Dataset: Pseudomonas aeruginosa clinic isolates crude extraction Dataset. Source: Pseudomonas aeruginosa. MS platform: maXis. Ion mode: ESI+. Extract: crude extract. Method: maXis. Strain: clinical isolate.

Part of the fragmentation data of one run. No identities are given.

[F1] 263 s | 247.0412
BIG PEAKS: [245.165 159.060]
MID-SIZE PEAKS: [160.065 175.056 173.074 158.056 207.048 130.057 200.098 244.161 212.908 172.066]
SMALL PEAKS: [146.055 194.903]

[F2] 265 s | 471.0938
BIG PEAKS: [247.041]
MID-SIZE PEAKS: [339.209 244.162 210.216 397.187 410.827 357.212 248.045 321.197 428.833 363.035 120.086 331.112 301.128]

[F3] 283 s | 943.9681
BIG PEAKS: [943.968]
MID-SIZE PEAKS: [827.013 197.923 793.099 874.542]
SMALL PEAKS: [704.522 212.101 621.704 371.267 383.212 488.181 647.705 126.996 665.810]

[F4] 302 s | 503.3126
BIG PEAKS: [244.163 260.157]
MID-SIZE PEAKS: [245.165]
SMALL PEAKS: [258.141 261.158 246.176 246.156 258.181 419.830 331.398 397.349 500.306 371.022 150.993]

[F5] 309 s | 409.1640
BIG PEAKS: [409.165 321.203 339.210]
MID-SIZE PEAKS: [370.872 314.839 340.215 352.858 357.220 350.876 334.853 205.126 323.211 154.155 300.069]

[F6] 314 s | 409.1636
BIG PEAKS: [409.162]
MID-SIZE PEAKS: [321.200 339.213 316.842 358.222 370.876]
SMALL PEAKS: [325.195 386.888 322.202 302.846 334.848 365.031 145.923 368.876]

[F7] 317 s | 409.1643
BIG PEAKS: [409.164]
MID-SIZE PEAKS: [339.212 340.218 321.204 370.870 352.857]
SMALL PEAKS: [368.871 332.857 350.861 357.220 316.839 343.205 227.083 313.333]

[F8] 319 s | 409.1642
BIG PEAKS: [409.162]
MID-SIZE PEAKS: [321.204 339.210]
SMALL PEAKS: [318.842 357.213 316.842 352.856 223.927 242.891 370.870 350.863 368.879 279.878 254.873]

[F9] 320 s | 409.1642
BIG PEAKS: [409.164]
MID-SIZE PEAKS: [339.212 321.202]
SMALL PEAKS: [357.220 370.870 352.860 322.204 334.852 175.065 316.836 233.924 407.022 207.099 276.842]

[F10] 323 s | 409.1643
BIG PEAKS: [409.163]
MID-SIZE PEAKS: [321.199 339.212 352.868]
SMALL PEAKS: [370.874 316.840 334.849 357.219 310.908 340.217 359.232 160.987 392.172 270.030]

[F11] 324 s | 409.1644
BIG PEAKS: [409.165]
MID-SIZE PEAKS: [339.210 321.199]
SMALL PEAKS: [332.855 352.868 322.221 370.869 368.876 334.849 274.891 372.180 274.130 229.181 307.034]

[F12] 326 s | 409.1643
BIG PEAKS: [409.163]
MID-SIZE PEAKS: [339.210 321.200]
SMALL PEAKS: [352.860 259.105 334.848 370.870 357.218 322.206 332.846 292.125 232.930 355.393 197.124]
